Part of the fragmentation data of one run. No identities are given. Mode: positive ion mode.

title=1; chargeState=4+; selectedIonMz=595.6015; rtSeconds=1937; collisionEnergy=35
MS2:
585.537 / 1.000
578.371 / 0.949
573.846 / 0.923
1977.886 / 0.922
480.712 / 0.787
1977.213 / 0.608
581.088 / 0.477
587.332 / 0.421
569.331 / 0.363
474.962 / 0.328
941.586 / 0.218
579.460 / 0.184
563.412 / 0.182
577.309 / 0.182
466.635 / 0.180
712.271 / 0.165
774.593 / 0.157
669.502 / 0.145
582.836 / 0.123
1984.735 / 0.123
706.671 / 0.119
1911.432 / 0.112
1982.329 / 0.104
1891.759 / 0.095
581.850 / 0.093
574.970 / 0.089
584.541 / 0.088
1983.199 / 0.086

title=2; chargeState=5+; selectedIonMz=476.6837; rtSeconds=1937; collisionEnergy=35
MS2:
594.405 / 1.000
462.821 / 0.613
445.845 / 0.548
593.759 / 0.474
588.248 / 0.411
519.008 / 0.312
601.443 / 0.246
459.316 / 0.237
468.642 / 0.235
470.321 / 0.205
1946.220 / 0.203
561.621 / 0.184
441.549 / 0.164
426.312 / 0.129
1992.913 / 0.112
564.310 / 0.107
1971.829 / 0.097
513.156 / 0.086
465.265 / 0.080
588.977 / 0.071
1978.143 / 0.071
637.660 / 0.067
427.483 / 0.066
442.491 / 0.065
555.716 / 0.057
451.112 / 0.057
466.496 / 0.057
579.632 / 0.054

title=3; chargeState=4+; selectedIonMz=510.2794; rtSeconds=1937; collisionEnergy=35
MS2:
636.387 / 1.000
630.373 / 0.163
1981.764 / 0.105
796.304 / 0.087
598.618 / 0.077
499.031 / 0.057
501.935 / 0.037
492.982 / 0.034
1998.791 / 0.032
637.548 / 0.032
1947.866 / 0.032
1985.660 / 0.029
1891.540 / 0.027
638.649 / 0.023
674.483 / 0.021

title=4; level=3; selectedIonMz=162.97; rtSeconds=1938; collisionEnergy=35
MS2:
144.910 / 1.000
97.089 / 0.026

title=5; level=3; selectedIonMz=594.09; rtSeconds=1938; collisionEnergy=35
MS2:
564.326 / 1.000
582.217 / 0.457
570.213 / 0.424
558.423 / 0.375
573.934 / 0.210
475.136 / 0.209
580.298 / 0.207
565.178 / 0.195
583.161 / 0.172
587.912 / 0.158
565.981 / 0.154
550.084 / 0.138
550.870 / 0.117
480.769 / 0.105
574.685 / 0.084
456.971 / 0.069
559.844 / 0.060
536.408 / 0.060
466.748 / 0.050
544.340 / 0.046
457.784 / 0.045
579.114 / 0.041
534.101 / 0.034
562.268 / 0.033
498.567 / 0.033
433.360 / 0.032
559.126 / 0.031
436.854 / 0.029

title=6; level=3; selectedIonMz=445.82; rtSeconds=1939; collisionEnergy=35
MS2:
435.344 / 1.000
437.292 / 0.920
428.134 / 0.624
423.415 / 0.494
416.465 / 0.385
419.337 / 0.345
424.402 / 0.302
430.871 / 0.294
421.645 / 0.271
363.040 / 0.237
341.371 / 0.166
438.344 / 0.136
128.999 / 0.131
431.748 / 0.099
434.102 / 0.089
351.686 / 0.088
244.092 / 0.079
358.544 / 0.079
323.090 / 0.069
396.742 / 0.067
357.845 / 0.055
280.330 / 0.048
425.045 / 0.040
130.056 / 0.036
375.126 / 0.034
342.416 / 0.024
327.188 / 0.023
429.039 / 0.023

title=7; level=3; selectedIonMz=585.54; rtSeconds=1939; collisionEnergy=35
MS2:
466.536 / 1.000
574.131 / 0.678
567.682 / 0.607
578.560 / 0.316
563.069 / 0.302
564.661 / 0.297
569.362 / 0.256
556.489 / 0.218
528.632 / 0.188
491.071 / 0.158
576.450 / 0.153
571.688 / 0.150
357.343 / 0.147
188.983 / 0.138
467.427 / 0.125
471.827 / 0.121
470.490 / 0.120
400.846 / 0.105
444.064 / 0.104
443.427 / 0.090
563.910 / 0.085
517.624 / 0.065
375.039 / 0.060
527.209 / 0.048
541.254 / 0.047
571.008 / 0.047
220.179 / 0.041
531.060 / 0.039

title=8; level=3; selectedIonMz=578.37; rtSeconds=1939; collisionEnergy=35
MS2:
569.698 / 1.000
563.627 / 0.430
456.851 / 0.258
568.023 / 0.241
564.869 / 0.234
558.392 / 0.217
557.147 / 0.214
507.529 / 0.202
450.730 / 0.199
560.766 / 0.173
445.702 / 0.138
490.118 / 0.135
567.404 / 0.128
443.782 / 0.110
418.350 / 0.108
470.580 / 0.086
436.699 / 0.076
375.094 / 0.076
483.567 / 0.075
457.578 / 0.075
472.080 / 0.068
357.511 / 0.055
570.397 / 0.041
402.966 / 0.041
272.303 / 0.034

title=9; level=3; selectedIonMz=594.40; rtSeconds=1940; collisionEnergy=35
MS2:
564.413 / 1.000
579.810 / 0.247
480.697 / 0.163
550.341 / 0.152
558.204 / 0.131
582.248 / 0.128
588.051 / 0.119
580.651 / 0.104
570.286 / 0.073
474.666 / 0.068
565.309 / 0.064
573.723 / 0.062
559.326 / 0.047
574.535 / 0.042
571.062 / 0.039
566.518 / 0.039
466.922 / 0.035
519.161 / 0.031
561.550 / 0.026
576.846 / 0.026
575.605 / 0.024
450.781 / 0.023
513.167 / 0.023
515.532 / 0.021

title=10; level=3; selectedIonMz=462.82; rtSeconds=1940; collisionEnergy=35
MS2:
454.193 / 1.000
455.856 / 0.998
450.793 / 0.961
428.044 / 0.792
446.892 / 0.551
452.288 / 0.462
454.853 / 0.358
428.679 / 0.288
402.985 / 0.273
398.453 / 0.196
445.591 / 0.195
426.572 / 0.170
418.325 / 0.155
436.518 / 0.108
399.548 / 0.087
226.032 / 0.061
341.226 / 0.048
443.540 / 0.044
433.649 / 0.037
313.538 / 0.034
343.217 / 0.028

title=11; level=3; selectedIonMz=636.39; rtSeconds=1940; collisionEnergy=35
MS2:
531.269 / 1.000
626.943 / 0.980
568.870 / 0.571
316.202 / 0.398
598.607 / 0.266
562.717 / 0.202
627.647 / 0.199
525.466 / 0.184
621.715 / 0.166
592.419 / 0.165
620.904 / 0.164
202.952 / 0.146
569.708 / 0.129
555.939 / 0.085
287.972 / 0.082
624.561 / 0.082
271.107 / 0.074
625.436 / 0.057
317.363 / 0.057
583.878 / 0.040
532.463 / 0.039
616.109 / 0.037
586.358 / 0.037
522.207 / 0.036
628.257 / 0.031
513.924 / 0.029
557.039 / 0.029
504.866 / 0.029

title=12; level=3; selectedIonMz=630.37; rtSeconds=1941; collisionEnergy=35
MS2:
620.613 / 1.000
569.456 / 0.735
562.938 / 0.650
559.411 / 0.545
525.188 / 0.391
316.225 / 0.326
602.445 / 0.313
623.646 / 0.282
609.074 / 0.256
271.175 / 0.188
615.063 / 0.187
621.518 / 0.181
622.220 / 0.097
560.966 / 0.087
618.143 / 0.056
210.789 / 0.056
202.872 / 0.046
397.589 / 0.036
587.029 / 0.036
269.036 / 0.036

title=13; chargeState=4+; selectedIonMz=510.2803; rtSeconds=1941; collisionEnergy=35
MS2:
636.426 / 1.000
630.425 / 0.158
598.625 / 0.108
796.212 / 0.080
501.536 / 0.046
1966.535 / 0.045
635.796 / 0.041
1939.009 / 0.036
499.153 / 0.036
1978.773 / 0.035
626.960 / 0.034
532.815 / 0.028
637.686 / 0.023

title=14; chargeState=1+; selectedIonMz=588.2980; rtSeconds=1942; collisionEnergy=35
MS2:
455.238 / 1.000
356.129 / 0.380
361.196 / 0.167
555.072 / 0.088
571.453 / 0.062
343.099 / 0.061
228.025 / 0.060
570.283 / 0.058
578.610 / 0.054
427.311 / 0.054
573.944 / 0.043
344.097 / 0.037
550.807 / 0.036
339.104 / 0.032
474.321 / 0.022
565.903 / 0.022
369.350 / 0.022

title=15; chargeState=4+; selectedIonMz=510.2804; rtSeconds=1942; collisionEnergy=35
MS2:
636.269 / 1.000
630.265 / 0.135
796.194 / 0.106
598.568 / 0.100
498.922 / 0.091
626.950 / 0.042
1993.620 / 0.036
501.615 / 0.032
674.672 / 0.024
1924.073 / 0.023
531.252 / 0.021

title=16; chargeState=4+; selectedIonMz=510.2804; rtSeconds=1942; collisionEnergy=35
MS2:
636.472 / 1.000
630.429 / 0.135
796.318 / 0.068
598.466 / 0.042
599.134 / 0.042
501.816 / 0.036
627.100 / 0.035
638.205 / 0.022

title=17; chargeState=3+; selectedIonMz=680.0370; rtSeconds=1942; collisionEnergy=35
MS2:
798.194 / 1.000
636.422 / 0.981
796.302 / 0.944
953.747 / 0.923
1870.017 / 0.502
630.305 / 0.496
1988.684 / 0.424
1922.769 / 0.409
1972.295 / 0.373
897.287 / 0.368
1974.251 / 0.363
954.696 / 0.292
853.442 / 0.238
862.768 / 0.230
598.474 / 0.229
888.266 / 0.211
626.872 / 0.203
854.218 / 0.191
799.160 / 0.180
898.092 / 0.179
621.584 / 0.177
1978.622 / 0.172
669.599 / 0.171
787.252 / 0.150
862.045 / 0.145
1826.295 / 0.144
919.095 / 0.141
945.686 / 0.138

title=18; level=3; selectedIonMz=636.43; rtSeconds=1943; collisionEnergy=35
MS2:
569.042 / 1.000
531.224 / 0.953
626.992 / 0.629
316.182 / 0.345
620.750 / 0.320
624.251 / 0.312
598.595 / 0.260
202.931 / 0.192
592.691 / 0.149
621.501 / 0.112
525.397 / 0.109
563.206 / 0.105
317.212 / 0.105
271.222 / 0.096
555.359 / 0.090
615.402 / 0.082
570.563 / 0.069
532.173 / 0.063
616.013 / 0.046
627.979 / 0.046
596.334 / 0.045
608.661 / 0.044
606.590 / 0.042
625.828 / 0.039
618.594 / 0.034
498.842 / 0.033
272.330 / 0.029
516.127 / 0.029

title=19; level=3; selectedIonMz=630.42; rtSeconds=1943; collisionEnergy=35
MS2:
562.639 / 1.000
525.418 / 0.935
621.771 / 0.649
569.398 / 0.388
560.914 / 0.277
620.770 / 0.237
563.560 / 0.236
316.309 / 0.156
202.743 / 0.146
570.412 / 0.112
581.577 / 0.106
565.073 / 0.081
593.130 / 0.075
614.582 / 0.073
198.843 / 0.072
427.487 / 0.070
613.967 / 0.069
594.021 / 0.061
271.091 / 0.040
287.993 / 0.031

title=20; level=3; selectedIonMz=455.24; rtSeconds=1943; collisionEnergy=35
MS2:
356.205 / 1.000
438.344 / 0.447
228.032 / 0.271
427.346 / 0.244
437.258 / 0.229
369.226 / 0.092
200.118 / 0.068
410.127 / 0.056
327.012 / 0.046
342.332 / 0.045
421.272 / 0.042
213.991 / 0.035
325.248 / 0.031
183.062 / 0.028
409.393 / 0.027
324.123 / 0.024

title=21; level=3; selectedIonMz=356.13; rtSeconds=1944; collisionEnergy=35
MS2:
338.248 / 1.000
339.261 / 0.590
321.246 / 0.427
322.183 / 0.269
228.115 / 0.211
280.108 / 0.130
200.171 / 0.043
297.320 / 0.038

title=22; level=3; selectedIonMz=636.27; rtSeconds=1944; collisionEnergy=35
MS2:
531.266 / 1.000
568.966 / 0.597
626.821 / 0.555
624.544 / 0.386
316.326 / 0.367
563.140 / 0.362
202.962 / 0.199
592.802 / 0.168
560.304 / 0.128
621.162 / 0.128
561.302 / 0.092
620.320 / 0.083
579.721 / 0.073
627.599 / 0.067
287.656 / 0.067
482.393 / 0.057
597.285 / 0.053
593.717 / 0.051
598.240 / 0.049
268.166 / 0.044
602.356 / 0.032
533.234 / 0.032
271.321 / 0.029
294.087 / 0.028
569.749 / 0.020

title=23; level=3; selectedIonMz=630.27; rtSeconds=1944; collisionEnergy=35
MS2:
562.911 / 1.000
569.496 / 0.614
621.043 / 0.511
316.141 / 0.310
591.978 / 0.297
519.433 / 0.247
554.673 / 0.198
525.097 / 0.173
592.757 / 0.110
588.579 / 0.076
203.104 / 0.074
287.999 / 0.056
615.494 / 0.052
618.469 / 0.044
316.871 / 0.024

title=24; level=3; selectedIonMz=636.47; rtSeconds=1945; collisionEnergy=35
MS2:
531.279 / 1.000
568.813 / 0.272
627.253 / 0.239
562.727 / 0.130
563.405 / 0.121
316.216 / 0.117
620.941 / 0.115
525.476 / 0.104
621.663 / 0.074
518.007 / 0.072
569.660 / 0.059
599.085 / 0.055
522.076 / 0.045
584.500 / 0.044
617.939 / 0.039
564.048 / 0.035
622.811 / 0.033
270.073 / 0.032
549.788 / 0.032
271.153 / 0.029
593.153 / 0.027
570.384 / 0.027
560.056 / 0.026
202.863 / 0.023
624.937 / 0.023
323.413 / 0.021
631.695 / 0.021

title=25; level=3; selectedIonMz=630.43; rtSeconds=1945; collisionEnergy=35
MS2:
615.295 / 1.000
563.155 / 0.997
603.211 / 0.958
618.717 / 0.864
618.041 / 0.836
525.011 / 0.718
316.518 / 0.652
620.978 / 0.645
449.386 / 0.544
592.768 / 0.438
562.535 / 0.422
203.032 / 0.381
580.767 / 0.271
556.042 / 0.204
203.790 / 0.204
505.472 / 0.172
616.003 / 0.120
569.479 / 0.096
271.045 / 0.083
621.579 / 0.073

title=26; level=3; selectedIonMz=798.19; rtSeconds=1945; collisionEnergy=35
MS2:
640.489 / 1.000
641.102 / 0.391
618.193 / 0.263
565.988 / 0.106
451.403 / 0.101
631.835 / 0.099
317.252 / 0.085
344.333 / 0.085
323.727 / 0.052
567.056 / 0.038
476.193 / 0.030
564.609 / 0.028
601.511 / 0.028

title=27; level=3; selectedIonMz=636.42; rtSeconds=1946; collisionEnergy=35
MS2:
621.945 / 1.000
627.216 / 0.999
569.118 / 0.494
531.200 / 0.479
316.304 / 0.436
531.885 / 0.190
563.168 / 0.181
300.153 / 0.178
592.745 / 0.167
533.437 / 0.128
623.977 / 0.126
464.496 / 0.089
520.177 / 0.074
203.031 / 0.055
506.141 / 0.043
603.735 / 0.038
298.741 / 0.033

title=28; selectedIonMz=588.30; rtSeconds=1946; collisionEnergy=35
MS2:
455.215 / 1.000
356.210 / 0.381
555.218 / 0.177
361.194 / 0.154
228.108 / 0.076
576.520 / 0.064
570.169 / 0.062
427.260 / 0.052
343.288 / 0.050
577.434 / 0.037
571.301 / 0.036
555.905 / 0.031
438.163 / 0.030
526.612 / 0.029
579.212 / 0.023
572.344 / 0.023
200.013 / 0.020

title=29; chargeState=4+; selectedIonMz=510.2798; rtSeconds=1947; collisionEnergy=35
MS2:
636.368 / 1.000
630.500 / 0.183
1992.953 / 0.087
796.610 / 0.067
598.436 / 0.053
1948.087 / 0.053
795.995 / 0.051
1971.397 / 0.048
599.058 / 0.044
501.837 / 0.034
1983.671 / 0.027
1998.359 / 0.020

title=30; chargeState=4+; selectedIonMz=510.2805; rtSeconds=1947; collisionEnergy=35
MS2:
636.282 / 1.000
630.323 / 0.159
796.301 / 0.121
598.611 / 0.094
1971.497 / 0.039
626.941 / 0.036
501.982 / 0.031
638.087 / 0.030
674.601 / 0.030
852.809 / 0.029
532.580 / 0.026
498.753 / 0.026

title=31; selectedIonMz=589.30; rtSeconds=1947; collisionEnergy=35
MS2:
455.206 / 1.000
356.191 / 0.343
456.292 / 0.249
361.139 / 0.165
357.249 / 0.127
555.931 / 0.084
571.326 / 0.078
227.988 / 0.055
343.243 / 0.049
570.411 / 0.045
344.303 / 0.032
427.295 / 0.030
339.202 / 0.025
362.065 / 0.023
572.317 / 0.020

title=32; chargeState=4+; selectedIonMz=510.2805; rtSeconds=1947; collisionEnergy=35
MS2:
636.442 / 1.000
630.295 / 0.117
598.657 / 0.083
796.272 / 0.076
630.965 / 0.052
501.897 / 0.037
532.626 / 0.034
635.800 / 0.030
1929.017 / 0.028
1989.996 / 0.026
626.994 / 0.025
797.070 / 0.024

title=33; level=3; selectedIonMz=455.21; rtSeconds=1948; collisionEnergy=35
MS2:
356.246 / 1.000
438.247 / 0.531
427.301 / 0.327
228.070 / 0.248
437.243 / 0.194
410.106 / 0.151
369.240 / 0.098
200.039 / 0.083
326.957 / 0.067
342.279 / 0.067
339.192 / 0.053
325.252 / 0.039
338.136 / 0.038
242.171 / 0.038
310.592 / 0.033
182.603 / 0.023

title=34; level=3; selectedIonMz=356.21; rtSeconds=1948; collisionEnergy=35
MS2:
338.256 / 1.000
321.226 / 0.513
339.253 / 0.512
227.987 / 0.283
322.316 / 0.228
280.186 / 0.133
297.210 / 0.049
200.219 / 0.042

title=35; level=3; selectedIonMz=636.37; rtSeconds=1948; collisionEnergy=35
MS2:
531.317 / 1.000
568.899 / 0.854
627.146 / 0.387
621.465 / 0.212
316.022 / 0.207
598.851 / 0.177
624.441 / 0.132
202.945 / 0.102
562.678 / 0.098
525.766 / 0.095
271.192 / 0.074
620.499 / 0.071
559.579 / 0.062
602.473 / 0.060
534.526 / 0.059
525.150 / 0.047
628.095 / 0.039
603.424 / 0.037
522.621 / 0.037
615.803 / 0.034
592.417 / 0.033
205.972 / 0.033
316.970 / 0.028
617.849 / 0.027
231.200 / 0.023
272.283 / 0.022
572.605 / 0.022
608.602 / 0.021

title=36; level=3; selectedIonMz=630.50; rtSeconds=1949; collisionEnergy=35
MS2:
621.038 / 1.000
519.260 / 0.807
563.044 / 0.749
531.642 / 0.555
622.260 / 0.456
619.477 / 0.430
592.845 / 0.415
583.429 / 0.325
547.982 / 0.320
316.207 / 0.312
439.883 / 0.278
270.855 / 0.265
559.032 / 0.258
615.800 / 0.246
465.221 / 0.213
525.478 / 0.185
203.233 / 0.153
202.589 / 0.151
248.240 / 0.078
618.631 / 0.060
582.544 / 0.033

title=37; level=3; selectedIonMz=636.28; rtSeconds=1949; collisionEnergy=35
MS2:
531.233 / 1.000
568.928 / 0.695
626.996 / 0.325
620.838 / 0.304
316.086 / 0.240
624.202 / 0.186
203.023 / 0.159
598.419 / 0.151
570.415 / 0.139
525.133 / 0.110
562.761 / 0.092
555.468 / 0.078
621.756 / 0.076
317.116 / 0.050
482.400 / 0.045
272.126 / 0.043
615.860 / 0.043
525.831 / 0.041
576.276 / 0.039
592.652 / 0.032
493.740 / 0.030
270.983 / 0.029
627.789 / 0.029
516.582 / 0.027
589.264 / 0.024
578.424 / 0.023
584.562 / 0.022
439.976 / 0.022

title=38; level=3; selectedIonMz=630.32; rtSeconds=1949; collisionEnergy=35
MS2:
592.925 / 1.000
621.274 / 0.975
525.071 / 0.852
548.622 / 0.809
534.410 / 0.777
562.789 / 0.619
583.430 / 0.591
618.361 / 0.575
549.910 / 0.547
474.606 / 0.433
619.556 / 0.425
563.724 / 0.280
496.269 / 0.264
181.103 / 0.213
202.983 / 0.195
569.284 / 0.122

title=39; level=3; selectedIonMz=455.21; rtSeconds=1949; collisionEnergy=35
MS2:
356.226 / 1.000
438.273 / 0.381
228.069 / 0.262
427.217 / 0.243
437.383 / 0.225
369.141 / 0.102
410.309 / 0.102
342.125 / 0.066
200.166 / 0.049
327.102 / 0.031
182.822 / 0.028
409.555 / 0.028
242.166 / 0.026
338.178 / 0.025
210.123 / 0.023
214.026 / 0.020

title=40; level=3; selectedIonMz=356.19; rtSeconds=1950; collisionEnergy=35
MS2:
338.234 / 1.000
339.184 / 0.771
321.278 / 0.371
228.070 / 0.299
322.264 / 0.268
280.150 / 0.182
209.989 / 0.059
297.307 / 0.050
200.039 / 0.043
304.100 / 0.033
242.232 / 0.025

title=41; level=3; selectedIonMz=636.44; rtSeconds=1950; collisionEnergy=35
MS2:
531.284 / 1.000
568.891 / 0.765
627.066 / 0.371
316.137 / 0.349
598.434 / 0.251
624.228 / 0.226
592.515 / 0.189
562.918 / 0.118
599.395 / 0.114
202.989 / 0.112
621.583 / 0.097
569.948 / 0.087
625.113 / 0.086
271.028 / 0.085
615.241 / 0.082
555.914 / 0.075
607.196 / 0.069
620.478 / 0.056
575.545 / 0.042
560.587 / 0.039
525.405 / 0.039
418.969 / 0.038
618.669 / 0.037
622.414 / 0.029
536.311 / 0.028
628.008 / 0.027
427.438 / 0.023
317.127 / 0.022

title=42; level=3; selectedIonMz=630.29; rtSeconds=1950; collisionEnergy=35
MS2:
562.765 / 1.000
525.224 / 0.562
316.156 / 0.557
621.149 / 0.525
570.262 / 0.410
586.965 / 0.390
592.890 / 0.345
202.891 / 0.338
563.690 / 0.257
569.388 / 0.227
615.536 / 0.205
554.675 / 0.197
522.997 / 0.193
426.544 / 0.176
231.338 / 0.158
525.971 / 0.130
549.882 / 0.128
539.886 / 0.116
593.916 / 0.099
224.956 / 0.083
527.361 / 0.068
310.044 / 0.046
211.207 / 0.030

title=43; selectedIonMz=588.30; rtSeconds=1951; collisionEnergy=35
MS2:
455.249 / 1.000
555.303 / 0.908
356.255 / 0.357
576.829 / 0.200
361.104 / 0.154
550.068 / 0.139
572.192 / 0.118
551.059 / 0.102
432.057 / 0.088
526.603 / 0.083
579.297 / 0.074
228.056 / 0.061
507.039 / 0.052
570.339 / 0.051
427.229 / 0.048
519.446 / 0.047
575.332 / 0.045
577.766 / 0.036
571.233 / 0.034
438.187 / 0.031
343.141 / 0.031
573.555 / 0.030
472.360 / 0.029
567.564 / 0.027
568.181 / 0.027
339.266 / 0.025
489.336 / 0.023
544.318 / 0.023

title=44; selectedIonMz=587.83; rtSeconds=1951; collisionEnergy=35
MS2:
555.310 / 1.000
455.215 / 0.550
576.559 / 0.276
356.232 / 0.222
431.899 / 0.142
550.069 / 0.115
578.869 / 0.101
519.690 / 0.096
361.243 / 0.089
550.871 / 0.078
574.946 / 0.073
526.300 / 0.070
572.307 / 0.069
506.969 / 0.063
573.605 / 0.054
577.422 / 0.054
343.253 / 0.053
571.590 / 0.044
559.077 / 0.042
472.185 / 0.042
570.322 / 0.040
567.543 / 0.037
228.041 / 0.036
546.248 / 0.035
527.033 / 0.030
489.163 / 0.028
427.322 / 0.027
557.647 / 0.027

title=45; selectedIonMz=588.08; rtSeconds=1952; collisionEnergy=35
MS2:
555.380 / 1.000
455.205 / 0.871
356.289 / 0.327
576.954 / 0.161
526.669 / 0.156
361.228 / 0.126
550.201 / 0.121
551.017 / 0.118
576.231 / 0.102
579.119 / 0.097
431.852 / 0.070
572.157 / 0.065
570.227 / 0.058
228.042 / 0.053
571.280 / 0.053
548.492 / 0.052
343.226 / 0.050
554.738 / 0.047
519.397 / 0.047
573.745 / 0.042
427.295 / 0.037
507.828 / 0.034
530.907 / 0.033
575.136 / 0.031
545.600 / 0.030
544.762 / 0.028
540.217 / 0.027
438.398 / 0.026

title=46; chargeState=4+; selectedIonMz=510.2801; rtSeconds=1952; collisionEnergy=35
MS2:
636.228 / 1.000
630.329 / 0.158
598.537 / 0.082
795.979 / 0.080
637.073 / 0.045
1950.010 / 0.044
796.655 / 0.043
501.687 / 0.028
852.974 / 0.026
626.937 / 0.024
532.431 / 0.024
674.684 / 0.021
498.782 / 0.020

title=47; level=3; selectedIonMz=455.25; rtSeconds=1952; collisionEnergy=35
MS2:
356.207 / 1.000
438.314 / 0.497
427.397 / 0.264
437.178 / 0.211
228.104 / 0.184
342.005 / 0.071
410.343 / 0.063
369.096 / 0.060
200.119 / 0.052
242.362 / 0.035
325.333 / 0.031
324.306 / 0.026

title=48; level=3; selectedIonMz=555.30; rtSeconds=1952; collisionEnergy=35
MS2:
526.619 / 1.000
546.670 / 0.681
432.065 / 0.273
470.993 / 0.254
501.101 / 0.194
412.811 / 0.182
469.880 / 0.178
542.131 / 0.167
375.803 / 0.134
543.710 / 0.119
545.450 / 0.113
244.307 / 0.092
494.542 / 0.083
510.240 / 0.076
539.556 / 0.075
455.208 / 0.073
472.418 / 0.070
471.724 / 0.066
359.254 / 0.064
342.359 / 0.054
388.314 / 0.052
522.844 / 0.052
454.279 / 0.046
465.256 / 0.038
475.694 / 0.036
283.249 / 0.034
519.684 / 0.034
473.406 / 0.032

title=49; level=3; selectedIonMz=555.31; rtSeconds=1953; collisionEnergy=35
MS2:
526.823 / 1.000
431.778 / 0.364
540.263 / 0.322
546.364 / 0.169
494.715 / 0.162
494.037 / 0.140
472.555 / 0.135
519.157 / 0.135
508.459 / 0.125
432.463 / 0.123
541.879 / 0.122
464.501 / 0.117
466.158 / 0.110
358.480 / 0.110
359.247 / 0.103
520.446 / 0.100
436.963 / 0.070
225.811 / 0.066
454.085 / 0.066
474.283 / 0.057
244.104 / 0.048
473.348 / 0.041
455.065 / 0.039
522.724 / 0.038
382.400 / 0.036
210.773 / 0.034
426.484 / 0.033
228.030 / 0.033

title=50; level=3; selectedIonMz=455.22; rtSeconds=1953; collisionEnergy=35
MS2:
356.324 / 1.000
228.031 / 0.293
438.422 / 0.284
437.374 / 0.275
427.192 / 0.193
342.302 / 0.123
369.138 / 0.106
403.262 / 0.096
327.182 / 0.095
341.139 / 0.056
214.015 / 0.046
224.932 / 0.040
325.023 / 0.040
339.232 / 0.035
421.139 / 0.032
409.658 / 0.031
242.141 / 0.026
282.387 / 0.026
199.967 / 0.024

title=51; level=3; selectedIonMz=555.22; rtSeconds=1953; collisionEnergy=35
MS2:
526.761 / 1.000
546.687 / 0.659
542.231 / 0.609
506.831 / 0.544
437.468 / 0.467
544.042 / 0.415
432.090 / 0.319
494.249 / 0.309
412.610 / 0.278
359.215 / 0.261
496.158 / 0.223
522.480 / 0.213
471.757 / 0.197
490.071 / 0.193
454.383 / 0.179
449.754 / 0.174
401.356 / 0.156
378.806 / 0.145
438.275 / 0.144
493.388 / 0.141
227.183 / 0.134
244.942 / 0.133
351.351 / 0.118
511.789 / 0.114
228.216 / 0.090
472.509 / 0.087
251.355 / 0.086
502.116 / 0.082

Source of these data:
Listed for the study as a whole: food metagenome, blank sample
Mass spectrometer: LTQ-FT (Thermo Fisher Scientific)
Sample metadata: organism: food metagenome; food: Bread
Project: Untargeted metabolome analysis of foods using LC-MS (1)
